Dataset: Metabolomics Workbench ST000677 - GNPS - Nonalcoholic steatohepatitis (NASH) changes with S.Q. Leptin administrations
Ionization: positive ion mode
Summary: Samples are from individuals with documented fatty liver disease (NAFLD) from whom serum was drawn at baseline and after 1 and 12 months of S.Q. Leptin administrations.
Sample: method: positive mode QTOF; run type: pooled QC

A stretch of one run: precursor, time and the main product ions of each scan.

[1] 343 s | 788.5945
(788.5912 0.284)
(730.5389 1.000)
(184.0726 0.113)

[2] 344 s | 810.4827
(810.4785 1.000)
(793.5206 0.016)
(792.6004 0.204)
(760.5179 0.013)
(752.5226 0.416)
(750.5440 0.022)
(693.4520 0.041)
(693.4285 0.015)
(625.5244 0.044)
(625.5032 0.039)
(569.4556 0.053)
(508.3651 0.013)
(184.0727 0.094)

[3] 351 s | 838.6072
(838.6029 0.267)
(780.5539 1.000)
(184.0724 0.102)

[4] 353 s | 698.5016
(698.4976 0.909)
(681.4787 0.833)
(547.4005 1.000)
(529.3844 0.220)
(529.3580 0.051)
(413.3328 0.384)
(413.3114 0.102)
(267.2697 0.089)
(119.0850 0.270)

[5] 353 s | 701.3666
(184.0712 1.000)

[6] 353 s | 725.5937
(666.4824 1.000)
(542.4896 0.557)

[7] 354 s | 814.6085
(814.6036 0.174)
(756.5520 1.000)
(184.0730 0.110)

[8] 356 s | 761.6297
(761.6241 0.156)
(703.5750 1.000)
(184.0735 0.220)

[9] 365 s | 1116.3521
(1116.3353 1.000)
(804.5765 0.037)
(778.5427 0.053)
(778.5217 0.068)
(752.5861 0.128)
(752.5521 0.116)
(751.5701 0.661)
(725.6108 0.034)
(725.5589 0.580)
(692.4919 0.072)
(666.4745 0.118)
(568.5146 0.042)

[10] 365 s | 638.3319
(638.3333 0.289)
(621.3102 1.000)
(565.2664 0.048)
(565.2474 0.160)
(509.1814 0.242)
(453.1188 0.066)
(279.1125 0.044)
(223.0512 0.060)
(215.1409 0.040)

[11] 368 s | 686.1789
(686.1841 1.000)
(447.0896 0.022)
(429.0885 0.208)
(391.2886 0.071)
(373.0887 0.025)
(371.1018 0.439)
(355.0696 0.664)
(341.0144 0.043)
(297.0848 0.087)
(281.0487 0.181)
(279.1588 0.023)
(266.9948 0.046)
(223.0682 0.125)
(207.0345 0.052)
(149.0225 0.022)

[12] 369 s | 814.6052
(756.5545 1.000)
(629.5381 0.065)
(184.0727 0.169)

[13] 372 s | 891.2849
(891.2765 1.000)
(874.5543 0.156)
(833.6107 0.305)
(833.5759 0.229)
(832.5841 0.343)
(832.5484 0.114)
(820.6055 0.076)
(820.5771 0.151)
(808.5782 0.338)
(807.5861 0.188)
(614.5293 0.229)
(613.5820 0.131)
(613.5523 0.098)
(184.0777 0.054)
(59.0649 0.127)

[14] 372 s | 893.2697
(893.2766 0.032)
(835.5842 0.062)
(829.5732 0.031)
(822.6161 0.062)
(821.5771 0.093)
(806.5687 1.000)
(806.5326 0.102)
(184.0762 0.064)
(59.0628 0.042)

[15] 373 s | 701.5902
(683.5616 1.000)
(539.5263 0.051)
(521.5117 0.341)
(520.5154 0.042)
(520.4970 0.050)
(503.5009 0.095)
(265.2713 0.200)
(264.2666 0.222)
(184.0728 0.070)

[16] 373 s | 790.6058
(732.5549 1.000)
(649.5147 0.060)
(184.0721 0.359)

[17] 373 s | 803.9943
(802.3965 0.031)
(785.5899 0.031)
(784.5834 0.092)
(784.5558 0.076)
(783.5786 0.579)
(782.5955 0.183)
(782.5632 0.475)
(758.5739 0.060)
(745.5581 0.045)
(745.4706 0.355)
(621.5192 0.082)
(621.4846 0.393)
(313.2791 0.048)
(185.0761 0.214)
(184.0723 1.000)

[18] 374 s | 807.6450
(805.0010 0.191)
(497.3429 0.033)
(185.0753 0.423)
(184.0727 1.000)
(124.9994 0.076)
(86.0975 0.031)

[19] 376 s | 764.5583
(623.5035 1.000)
(579.5358 0.352)
(184.0720 0.079)

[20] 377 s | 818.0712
(760.5871 0.200)
(760.5573 0.101)
(759.5799 1.000)
(759.5411 0.159)
(758.5643 0.156)
(185.0754 0.048)
(184.0734 0.278)

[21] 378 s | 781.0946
(779.0515 0.037)
(762.5724 0.040)
(761.6011 0.056)
(760.5787 0.096)
(760.5450 0.057)
(759.5845 0.050)
(759.5620 0.065)
(758.5674 0.472)
(722.5438 0.047)
(722.4880 0.631)
(721.4766 1.000)
(598.4906 0.389)
(597.4828 0.860)
(576.5226 0.095)
(575.5096 0.237)
(185.0783 0.043)
(184.0728 0.695)
(146.9818 0.148)

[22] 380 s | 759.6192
(757.1536 0.176)
(497.3416 0.048)
(496.3374 0.037)
(185.0749 0.394)
(184.9612 0.058)
(184.0727 1.000)
(124.9996 0.102)
(86.0976 0.042)

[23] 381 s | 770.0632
(759.5729 0.131)
(758.5712 0.192)
(752.5490 0.078)
(581.5403 0.257)
(580.5378 1.000)
(579.5353 0.136)
(184.0728 0.078)

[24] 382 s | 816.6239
(816.6180 0.213)
(758.5687 1.000)
(184.0727 0.127)

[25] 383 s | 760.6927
(758.1518 0.142)
(186.0777 0.327)
(185.0760 0.574)
(184.0732 1.000)
(125.0000 0.060)

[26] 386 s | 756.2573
(185.0751 0.063)
(184.0732 1.000)

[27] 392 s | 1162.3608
(1162.3641 1.000)
(808.5590 0.254)
(807.5680 0.399)
(807.5151 0.109)
(806.5898 0.561)
(806.5510 0.471)
(785.6147 0.143)
(785.5938 0.322)
(784.5752 0.456)
(784.5425 0.161)
(782.5313 0.250)
(781.5658 0.561)
(780.5591 0.241)
(780.5325 0.615)
(760.5958 0.141)
(759.5719 0.598)
(758.5629 0.527)
(184.0712 0.199)

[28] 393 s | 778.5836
(720.5735 0.031)
(719.5073 0.046)
(637.5191 1.000)
(625.5357 0.058)
(598.5387 0.042)
(595.5126 0.056)
(579.5328 0.367)
(184.0726 0.658)

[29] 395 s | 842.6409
(842.6339 0.243)
(784.5849 1.000)
(184.0730 0.109)

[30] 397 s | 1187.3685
(1187.3522 1.000)
(834.6024 0.034)
(831.5640 0.056)
(830.5540 0.043)
(808.5734 0.072)
(807.5901 0.049)
(807.5620 0.144)
(806.5618 0.720)
(804.5578 0.034)
(785.5875 0.108)
(784.5819 0.571)
(782.5536 0.048)
(772.5982 0.078)
(759.5605 0.033)
(758.5693 0.040)
(747.4890 0.069)
(528.3563 0.041)
(184.0723 0.058)

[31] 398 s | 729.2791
(184.0733 1.000)

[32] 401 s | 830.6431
(772.5842 1.000)
(771.4943 0.233)
(647.4991 0.201)
(184.0726 0.129)

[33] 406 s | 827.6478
(809.6496 0.078)
(769.6509 0.045)
(769.5920 1.000)
(768.5727 0.081)
(185.0814 0.035)
(184.0712 0.289)

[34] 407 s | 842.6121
(842.6053 1.000)
(784.5842 0.562)
(783.5120 0.021)
(782.5598 0.118)
(659.5291 0.020)
(184.0738 0.168)

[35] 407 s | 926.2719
(926.2700 1.000)
(891.2518 0.113)
(447.1129 0.078)
(446.1227 0.044)
(445.1185 0.072)
(431.0788 0.030)
(430.1006 0.063)
(430.0844 0.035)
(429.1040 0.051)
(373.0966 0.090)
(372.1033 0.072)
(371.0988 0.105)
(357.0599 0.051)
(356.0756 0.069)
(355.0875 0.047)
(355.0684 0.092)
(342.0122 0.072)
(281.0493 0.046)

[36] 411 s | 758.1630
(184.0728 1.000)

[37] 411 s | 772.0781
(772.0748 0.146)
(761.5887 0.469)
(760.5831 0.561)
(724.4954 0.075)
(723.4962 0.086)
(599.4995 0.059)
(185.0763 0.125)
(184.0730 1.000)
(124.9990 0.031)

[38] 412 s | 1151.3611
(1151.3615 0.512)
(782.5657 1.000)
(780.5259 0.038)
(774.5974 0.039)
(761.5986 0.040)
(760.6257 0.043)
(760.5858 0.722)
(723.4999 0.070)
(184.0726 0.059)

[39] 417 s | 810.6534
(808.0187 0.218)
(526.3269 0.045)
(524.3714 0.090)
(185.1671 0.042)
(185.0681 0.040)
(184.9603 0.054)
(184.8562 0.052)
(184.0721 1.000)
(124.9993 0.090)
(86.0975 0.040)

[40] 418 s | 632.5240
(632.5280 1.000)
(615.5082 0.614)
(615.4697 0.166)
(597.5307 0.034)
(597.4913 0.949)
(545.4193 0.050)
(397.3087 0.029)
(339.2942 0.053)
(337.2715 0.545)
(335.2611 0.521)
(333.2417 0.079)
(261.2177 0.045)
(243.2033 0.034)
(173.1324 0.057)
(163.1428 0.037)
(109.0979 0.030)

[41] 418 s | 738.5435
(738.5472 1.000)
(720.5489 0.027)
(597.5268 0.137)
(484.2724 0.019)
(378.2809 0.182)
(361.2736 0.309)
(293.2876 0.019)
(280.2918 0.016)
(203.1792 0.030)
(119.0863 0.010)
(109.0993 0.012)

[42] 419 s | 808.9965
(788.6177 0.053)
(787.6002 0.040)
(786.5931 0.037)
(750.5186 0.120)
(749.5076 1.000)
(626.5193 0.087)
(625.5143 0.854)
(603.5340 0.207)
(465.2363 0.040)
(184.0733 0.565)
(146.9808 0.091)

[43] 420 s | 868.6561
(810.5969 1.000)
(184.0741 0.104)

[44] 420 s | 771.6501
(630.5424 0.617)
(629.5399 0.118)
(628.5345 0.125)
(185.0769 0.118)
(184.0729 1.000)

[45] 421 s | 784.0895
(185.0773 0.060)
(184.0729 1.000)

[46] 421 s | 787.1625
(785.0934 0.032)
(784.0905 0.044)
(185.0750 0.100)
(184.0727 1.000)
(124.9998 0.076)
(86.0977 0.036)

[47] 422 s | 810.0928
(808.0140 0.051)
(750.5094 0.038)
(626.5201 0.033)
(184.0733 1.000)

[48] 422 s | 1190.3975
(1190.4076 0.086)
(809.6038 0.032)
(809.5688 0.036)
(808.5807 1.000)
(787.5989 0.052)
(786.6704 0.035)
(786.6003 0.812)
(749.5385 0.037)
(749.5060 0.039)
(625.5174 0.042)
(184.0712 0.055)

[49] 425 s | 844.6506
(844.6476 0.263)
(786.6009 1.000)
(184.0729 0.106)

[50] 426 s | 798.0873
(798.0981 0.090)
(787.6052 0.273)
(786.6008 0.327)
(750.5059 0.033)
(749.5117 0.045)
(185.0758 0.047)
(184.0728 1.000)

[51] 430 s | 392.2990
(280.1651 0.059)
(279.1657 0.062)
(168.0361 0.048)
(167.0340 0.121)
(150.0258 0.473)
(149.0219 1.000)

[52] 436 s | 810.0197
(791.6545 0.045)
(786.6094 0.034)
(784.5884 0.103)
(750.5592 0.089)
(750.5126 0.049)
(626.5703 0.087)
(626.5247 0.044)
(185.0792 0.034)
(184.0726 1.000)

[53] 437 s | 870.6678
(870.6597 0.344)
(812.6176 1.000)
(184.0729 0.100)

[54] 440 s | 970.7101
(970.7192 0.966)
(952.7117 1.000)
(790.6512 0.039)
(646.6123 0.111)
(628.6047 0.806)
(610.5986 0.159)
(579.5209 0.031)
(264.2702 0.070)
(262.2546 0.049)

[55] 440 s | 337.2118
(337.2107 0.579)
(95.0861 0.039)
(59.0625 1.000)

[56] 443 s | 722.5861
(581.5413 1.000)
(580.5375 0.187)
(579.5343 0.108)

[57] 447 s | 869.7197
(869.7234 0.128)
(811.6646 1.000)
(184.0732 0.098)

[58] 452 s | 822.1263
(822.1203 0.206)
(820.0170 0.050)
(811.6077 0.055)
(810.5964 0.632)
(809.6097 0.082)
(807.6503 0.114)
(774.5849 0.045)
(774.5610 0.110)
(763.6443 0.073)
(763.5957 0.582)
(762.5762 1.000)
(762.5353 0.097)
(751.5305 0.042)
(650.5685 0.115)
(638.5854 0.878)
(627.5441 0.047)
(598.5989 0.086)
(184.0734 0.718)

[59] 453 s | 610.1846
(610.1818 1.000)
(593.5314 0.013)
(593.5004 0.014)
(577.1346 0.026)
(575.5062 0.105)
(489.0513 0.021)
(400.9874 0.032)
(355.0692 0.417)
(341.0175 0.014)
(339.2897 0.062)
(326.9648 0.019)
(311.2565 0.049)
(281.0505 0.062)
(266.9980 0.071)
(221.0842 0.064)
(147.0643 0.020)

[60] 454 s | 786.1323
(767.6495 0.042)
(184.0726 1.000)
(124.9985 0.037)
